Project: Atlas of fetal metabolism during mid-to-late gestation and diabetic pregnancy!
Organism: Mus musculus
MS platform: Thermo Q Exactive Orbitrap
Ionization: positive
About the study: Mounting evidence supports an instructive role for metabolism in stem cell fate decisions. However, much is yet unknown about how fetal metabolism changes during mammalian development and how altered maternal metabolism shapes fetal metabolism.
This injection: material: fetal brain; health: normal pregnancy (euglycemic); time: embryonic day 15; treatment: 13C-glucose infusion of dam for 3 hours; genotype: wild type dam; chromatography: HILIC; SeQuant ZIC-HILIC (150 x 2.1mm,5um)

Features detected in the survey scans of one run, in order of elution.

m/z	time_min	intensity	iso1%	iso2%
178.8098	18.84	1.5e4	-	-
384.7921	18.84	1.4e4	-	-
782.6155	18.84	1.3e4	-	-
112.9312	18.84	1.3e4	-	-
846.6158	18.84	1.3e4	-	-
698.6338	18.84	1.2e4	-	-
180.8771	18.84	1.2e4	-	-
634.7138	18.84	1.2e4	-	-
220.8632	18.84	1.2e4	-	-
691.6787	18.84	1.2e4	-	-
708.7035	18.84	1.2e4	-	-
236.8370	18.84	1.1e4	-	-
546.7481	18.84	1.1e4	-	-
652.6917	18.84	1.1e4	-	-
159.9582	18.84	1.1e4	-	-
633.7140	18.84	1.1e4	-	-
240.8857	18.84	1.0e4	-	-
138.8758	18.84	9.6e3	-	-
683.6920	18.84	9.5e3	-	-
784.6470	18.84	8.9e3	-	-
96.9339	18.84	7.8e3	-	-
900.5429	18.84	7.8e3	-	-
438.7863	18.89	1.9e5	-	-
180.8708	18.89	1.3e5	-	-
234.8389	18.89	1.3e5	-	-
476.7421	18.89	1.3e5	-	-
288.0055	18.89	1.2e5	9	14
243.9796	18.89	1.2e5	-	-
300.8102	18.89	1.2e5	-	-
622.7242	18.89	1.1e5	10	46
538.7424	18.89	1.1e5	-	-
316.7840	18.89	1.1e5	-	-
638.6979	18.89	1.0e5	-	-
522.7685	18.89	8.4e4	-	-
176.8478	18.89	7.5e4	-	-
440.7842	18.89	7.2e4	-	-
362.8101	18.89	7.1e4	-	-
240.8728	18.89	7.0e4	-	-
176.8666	18.89	6.7e4	-	-
660.6798	18.89	5.8e4	26	60
176.8683	18.89	5.8e4	-	-
478.7402	18.89	5.8e4	-	-
414.7422	18.89	5.7e4	-	-
232.0395	18.89	5.6e4	-	-
176.8827	18.89	5.2e4	-	-
640.6964	18.89	5.2e4	32	39
540.7404	18.89	4.8e4	-	-
462.7660	18.89	4.5e4	-	-
722.6792	18.89	4.1e4	17	49
172.9188	18.89	4.1e4	-	-
676.6538	18.89	4.0e4	-	-
524.7666	18.89	3.7e4	-	-
576.6977	18.89	3.5e4	-	-
760.6355	18.89	3.4e4	32	68
370.7523	18.89	3.4e4	-	-
176.8643	18.89	3.3e4	-	-
738.6529	18.89	3.2e4	-	-
424.8103	18.89	3.2e4	-	-
744.6617	18.89	3.1e4	-	-
400.7661	18.89	3.1e4	-	-
160.9559	18.89	3.1e4	-	-
421.1716	18.89	2.7e4	-	-
222.9009	18.89	2.6e4	-	-
280.8265	18.89	2.6e4	-	-
822.6357	18.89	2.5e4	-	-
678.6519	18.89	2.4e4	31	-
776.6092	18.89	2.3e4	-	-
562.7220	18.89	2.3e4	-	-
824.6350	18.89	2.0e4	-	-
416.7399	18.89	2.0e4	-	-
318.7819	18.89	1.9e4	-	-
157.9791	18.89	1.9e4	-	-
372.7502	18.89	1.9e4	-	-
356.7763	18.89	1.8e4	-	-
198.8978	18.89	1.8e4	-	-
273.0723	18.89	1.8e4	-	-
176.9059	18.89	1.8e4	-	-
806.6620	18.89	1.8e4	-	-
578.6962	18.89	1.8e4	-	-
380.7820	18.89	1.8e4	-	-
944.5730	18.89	1.7e4	-	-
498.7237	18.89	1.7e4	-	-
245.9778	18.89	1.6e4	-	-
81.9881	18.89	1.5e4	-	-
482.7500	18.89	1.5e4	-	-
342.8262	18.89	1.5e4	-	-
160.8921	18.89	1.5e4	-	-
176.8876	18.89	1.5e4	-	-
420.7498	18.89	1.4e4	-	-
878.5635	18.89	1.4e4	-	-
178.9369	18.89	1.3e4	-	-
178.8646	18.89	1.3e4	-	-
250.0059	18.89	1.3e4	-	-
960.5474	18.89	1.2e4	-	-
250.0920	18.89	1.2e4	-	-
626.7226	18.89	1.2e4	-	-
582.7052	18.89	1.2e4	-	-
778.6075	18.89	1.2e4	-	-
302.8083	18.89	1.2e4	-	-
800.6213	18.89	1.1e4	-	-
